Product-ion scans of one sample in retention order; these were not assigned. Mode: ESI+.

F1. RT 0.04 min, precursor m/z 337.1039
> (337.104 23)
> (331.215 11)
> (326.914 6)
> (317.930 10)
> (314.926 20)
> (313.926 15)
> (312.926 100)
> (308.904 32)
> (302.885 7)
> (300.897 6)
> (299.904 8)
> (298.898 5)
> (297.896 7)
> (296.917 14)
> (295.916 14)
> (294.917 79)
> (290.898 19)
> (278.914 10)
> (276.906 22)
> (269.919 16)

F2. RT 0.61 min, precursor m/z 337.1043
> (337.104 28)
> (331.211 16)
> (314.930 15)
> (313.929 16)
> (312.928 93)
> (310.905 12)
> (309.910 6)
> (308.907 43)
> (306.900 11)
> (299.903 10)
> (297.899 9)
> (296.915 16)
> (295.916 22)
> (294.917 100)
> (290.899 21)
> (288.894 6)
> (281.893 6)
> (279.881 6)
> (276.908 31)
> (269.917 13)

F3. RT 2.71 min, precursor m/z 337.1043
> (337.103 20)
> (326.917 9)
> (314.929 24)
> (312.927 73)
> (310.908 5)
> (309.910 6)
> (308.905 25)
> (299.900 15)
> (297.900 10)
> (296.916 13)
> (295.917 15)
> (294.918 100)
> (290.900 19)
> (276.908 16)
> (269.919 9)

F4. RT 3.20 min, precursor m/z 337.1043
> (337.104 23)
> (329.887 5)
> (326.913 6)
> (317.936 9)
> (314.923 11)
> (313.929 15)
> (312.927 100)
> (310.907 6)
> (308.907 26)
> (299.907 10)
> (297.900 9)
> (296.913 10)
> (295.918 10)
> (294.918 90)
> (291.897 6)
> (290.893 12)
> (286.932 6)
> (276.905 10)
> (272.879 5)
> (269.921 11)
> (258.901 9)

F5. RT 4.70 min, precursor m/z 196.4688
> (192.983 20)
> (176.983 10)
> (174.982 100)
> (170.960 4)
> (156.974 21)
> (138.963 6)
> (136.052 4)
> (135.042 19)
> (125.004 5)
> (120.953 4)
> (107.049 14)

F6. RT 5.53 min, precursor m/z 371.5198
> (359.258 33)
> (355.951 86)
> (354.887 44)
> (336.892 35)
> (330.882 54)
> (320.890 33)
> (313.943 41)
> (311.949 38)
> (309.952 31)
> (297.991 68)
> (288.982 44)
> (276.982 32)
> (271.923 35)
> (269.936 31)
> (265.938 34)
> (247.931 100)
> (138.988 35)
> (120.978 38)
> (58.963 78)

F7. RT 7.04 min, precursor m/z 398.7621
> (355.215 16)
> (338.209 14)
> (337.206 100)
> (331.221 14)
> (327.884 7)
> (319.194 8)
> (313.210 7)
> (311.192 6)
> (308.907 8)
> (299.906 6)
> (292.902 7)
> (264.266 8)
> (258.040 6)
> (216.978 8)
> (184.073 14)
> (163.017 16)
> (136.931 6)
> (133.969 6)
> (124.998 10)
> (98.989 7)
> (86.096 7)

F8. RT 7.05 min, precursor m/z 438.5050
> (438.505 100)
> (413.242 5)
> (390.848 5)
> (368.876 5)
> (367.195 26)
> (337.203 6)
> (163.017 6)
> (124.999 5)

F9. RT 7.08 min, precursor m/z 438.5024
> (438.503 100)
> (426.841 6)
> (380.261 7)
> (378.869 7)
> (368.195 8)
> (367.197 33)
> (366.871 6)
> (322.885 7)
> (163.018 7)
> (125.000 7)

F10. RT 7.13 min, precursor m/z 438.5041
> (438.505 100)
> (369.194 7)
> (368.201 7)
> (367.195 28)
> (342.876 4)
> (322.884 8)
> (297.911 4)
> (190.959 7)
> (184.073 6)
> (163.014 4)

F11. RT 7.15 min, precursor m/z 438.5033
> (438.501 100)
> (371.224 7)
> (368.199 6)
> (367.195 23)
> (362.262 5)
> (343.193 5)
> (232.933 6)
> (184.075 7)
> (163.016 5)
> (124.995 5)

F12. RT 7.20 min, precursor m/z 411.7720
> (380.771 9)
> (380.270 31)
> (372.265 9)
> (371.769 24)
> (371.264 100)
> (363.220 15)
> (362.762 34)
> (362.257 76)
> (361.202 15)
> (357.230 11)
> (355.216 9)
> (345.210 15)
> (343.190 10)
> (339.223 19)
> (337.205 19)
> (276.048 11)
> (265.275 10)
> (264.268 54)
> (258.039 27)
> (240.030 13)
> (216.978 54)
> (198.967 30)
> (190.964 13)
> (184.074 17)
> (180.956 17)
> (163.016 20)
> (162.948 10)
> (124.999 13)

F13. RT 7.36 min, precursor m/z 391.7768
> (380.774 9)
> (380.271 25)
> (371.764 20)
> (371.264 79)
> (367.194 7)
> (363.263 9)
> (362.763 27)
> (362.258 57)
> (276.050 17)
> (270.159 6)
> (265.272 15)
> (264.269 100)
> (258.039 37)
> (257.151 6)
> (253.144 12)
> (248.145 14)
> (240.032 21)
> (216.978 91)
> (198.967 82)
> (190.961 13)
> (184.072 22)
> (180.955 53)
> (172.951 18)
> (162.947 21)
> (154.939 11)
> (136.931 18)
> (104.107 21)
> (86.098 15)

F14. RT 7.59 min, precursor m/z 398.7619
> (355.215 20)
> (348.859 8)
> (343.192 9)
> (338.208 16)
> (337.205 100)
> (331.214 21)
> (329.201 13)
> (319.195 14)
> (311.188 17)
> (292.900 6)
> (264.266 6)
> (258.042 7)
> (256.001 7)
> (216.974 10)
> (184.074 17)
> (180.953 6)
> (163.015 21)
> (124.998 23)
> (86.097 19)

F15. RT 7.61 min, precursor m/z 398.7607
> (356.225 5)
> (355.216 19)
> (339.224 5)
> (338.209 32)
> (337.205 100)
> (331.214 24)
> (330.199 6)
> (329.200 6)
> (320.206 8)
> (319.194 14)
> (312.881 5)
> (311.187 7)
> (264.269 9)
> (256.004 6)
> (228.978 6)
> (216.976 14)
> (198.970 8)
> (184.072 24)
> (181.025 6)
> (180.956 6)
> (172.949 5)
> (163.016 26)
> (162.948 8)
> (136.998 7)
> (124.999 7)
> (95.086 5)
> (86.095 11)

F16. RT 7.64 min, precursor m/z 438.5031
> (438.503 100)
> (385.200 2)
> (378.871 2)
> (369.213 2)
> (368.198 3)
> (367.194 14)
> (362.261 2)
> (361.207 2)
> (359.245 2)
> (343.199 2)
> (298.135 2)
> (289.136 2)
> (264.272 2)
> (214.252 2)
> (184.073 5)
> (172.953 3)
> (163.014 5)
> (154.942 3)
> (125.000 2)

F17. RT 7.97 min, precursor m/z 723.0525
> (723.053 6)
> (668.487 6)
> (667.486 31)
> (666.484 100)
> (584.518 3)
> (583.510 7)
> (544.498 5)
> (543.493 22)
> (542.492 96)
> (520.509 9)
> (503.504 3)
> (502.497 9)
> (364.262 13)
> (362.277 12)
> (361.274 50)
> (280.267 3)
> (279.268 8)
> (269.227 3)
> (266.283 4)
> (203.180 7)
> (185.078 3)
> (184.073 38)
> (146.982 21)
> (135.116 3)
> (133.102 3)
> (129.054 3)
> (93.069 4)
> (86.098 9)

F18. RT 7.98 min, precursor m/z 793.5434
> (791.586 2)
> (790.557 3)
> (731.487 3)
> (726.558 7)
> (725.557 17)
> (667.488 4)
> (666.484 11)
> (606.552 3)
> (605.552 6)
> (543.500 2)
> (542.494 7)
> (185.076 7)
> (184.072 100)
> (146.981 5)
> (86.097 3)

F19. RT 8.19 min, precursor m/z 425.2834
> (419.257 13)
> (389.237 21)
> (385.281 7)
> (372.231 8)
> (371.227 22)
> (368.201 18)
> (367.194 100)
> (365.228 7)
> (363.213 8)
> (361.205 12)
> (344.197 9)
> (343.197 26)
> (339.222 11)
> (338.204 9)
> (337.205 18)
> (331.217 19)
> (313.203 6)
> (258.039 8)
> (240.918 14)
> (216.977 12)
> (198.965 13)
> (190.965 6)
> (184.072 11)
> (181.028 15)
> (180.955 10)
> (166.064 6)
> (163.015 31)
> (125.000 22)

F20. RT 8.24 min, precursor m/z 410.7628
> (380.774 7)
> (380.271 12)
> (371.766 24)
> (371.265 42)
> (363.265 6)
> (363.219 8)
> (362.763 12)
> (362.259 29)
> (355.217 20)
> (345.209 13)
> (339.222 11)
> (338.209 24)
> (337.205 100)
> (319.193 14)
> (265.270 6)
> (264.269 28)
> (258.037 13)
> (240.031 9)
> (216.979 38)
> (198.968 17)
> (184.072 16)
> (180.956 17)
> (172.952 6)
> (163.014 20)
> (162.947 11)
> (125.000 15)
> (104.106 5)
> (86.097 20)

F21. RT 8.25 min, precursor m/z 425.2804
> (419.259 10)
> (419.222 4)
> (390.243 7)
> (389.238 13)
> (385.284 6)
> (385.203 12)
> (372.230 7)
> (371.224 26)
> (369.204 5)
> (368.198 32)
> (367.193 100)
> (363.216 7)
> (361.204 19)
> (360.855 5)
> (345.207 8)
> (343.193 24)
> (339.219 6)
> (337.202 10)
> (331.218 20)
> (240.918 13)
> (222.910 5)
> (216.977 9)
> (198.965 5)
> (184.075 28)
> (181.027 10)
> (163.014 33)
> (124.999 19)
> (86.098 21)

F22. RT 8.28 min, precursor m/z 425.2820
> (420.264 4)
> (419.257 11)
> (390.244 5)
> (389.239 13)
> (385.280 7)
> (385.202 8)
> (372.233 6)
> (371.225 26)
> (369.208 7)
> (368.198 24)
> (367.195 100)
> (361.204 14)
> (349.235 4)
> (343.191 16)
> (339.227 6)
> (337.203 11)
> (331.211 17)
> (313.208 7)
> (240.917 11)
> (227.061 4)
> (222.905 5)
> (220.933 4)
> (216.979 8)
> (198.967 8)
> (184.072 14)
> (163.015 25)
> (125.000 18)
> (86.097 17)

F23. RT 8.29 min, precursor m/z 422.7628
> (419.260 7)
> (389.236 10)
> (386.207 3)
> (385.203 7)
> (372.234 5)
> (371.228 14)
> (369.195 6)
> (368.199 22)
> (367.195 100)
> (361.208 8)
> (360.855 4)
> (345.204 4)
> (343.197 11)
> (337.207 10)
> (331.215 15)
> (313.205 5)
> (245.074 4)
> (240.917 7)
> (222.907 6)
> (220.932 4)
> (216.981 7)
> (209.049 3)
> (198.968 8)
> (184.073 19)
> (172.951 4)
> (163.016 22)
> (124.999 19)
> (86.097 7)

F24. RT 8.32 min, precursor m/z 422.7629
> (419.254 7)
> (389.234 6)
> (385.204 14)
> (371.224 13)
> (369.197 4)
> (368.195 22)
> (367.196 100)
> (361.209 8)
> (355.211 6)
> (344.200 6)
> (343.196 16)
> (339.219 4)
> (332.221 5)
> (331.215 21)
> (313.205 7)
> (295.198 4)
> (264.266 4)
> (240.916 13)
> (222.912 4)
> (216.977 6)
> (184.072 21)
> (181.025 4)
> (180.954 5)
> (163.016 16)
> (155.038 4)
> (125.000 23)
> (86.097 12)
> (71.076 5)

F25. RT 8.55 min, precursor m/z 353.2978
> (265.277 9)
> (264.270 31)
> (185.076 6)
> (184.073 100)
> (124.999 17)
> (82.065 7)

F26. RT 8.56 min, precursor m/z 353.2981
> (265.274 9)
> (264.267 28)
> (185.076 5)
> (184.073 100)
> (125.002 22)
> (86.098 12)

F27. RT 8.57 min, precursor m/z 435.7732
> (369.217 10)
> (368.197 22)
> (367.195 100)
> (357.232 24)
> (339.220 18)
> (300.885 16)
> (242.281 10)
> (186.223 14)
> (184.073 30)
> (163.016 18)
> (125.001 17)
> (86.097 16)

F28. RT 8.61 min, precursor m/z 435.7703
> (368.195 19)
> (367.195 100)
> (339.217 19)
> (322.864 10)
> (242.282 10)
> (214.257 21)
> (186.220 11)
> (181.024 15)
> (163.015 21)
> (125.001 14)
> (86.099 15)
> (85.102 19)

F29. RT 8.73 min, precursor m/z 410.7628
> (381.276 3)
> (372.274 6)
> (363.203 3)
> (362.209 17)
> (361.205 60)
> (355.223 3)
> (345.195 3)
> (344.197 18)
> (343.195 100)
> (338.206 4)
> (337.206 11)
> (331.215 15)
> (313.208 4)
> (264.272 4)
> (239.237 3)
> (229.073 3)
> (198.967 4)
> (184.073 14)
> (181.029 6)
> (180.960 5)
> (163.015 24)
> (124.999 12)
> (86.097 10)

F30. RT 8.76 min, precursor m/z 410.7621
> (381.226 3)
> (379.214 3)
> (372.268 3)
> (362.205 17)
> (361.205 64)
> (347.188 3)
> (345.203 4)
> (344.197 23)
> (343.195 100)
> (337.204 7)
> (332.216 3)
> (331.218 17)
> (253.107 3)
> (216.979 5)
> (201.045 3)
> (184.072 11)
> (181.031 4)
> (164.017 4)
> (163.015 35)
> (162.949 3)
> (124.998 13)
> (86.097 11)

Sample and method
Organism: Mus musculus
Mass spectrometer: impact
Preparation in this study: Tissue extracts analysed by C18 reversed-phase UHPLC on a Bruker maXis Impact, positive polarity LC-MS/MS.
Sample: treatment: GBS colonization; material: vagina; method: C18 RP-UHPLC positive maXis Impact
Tags: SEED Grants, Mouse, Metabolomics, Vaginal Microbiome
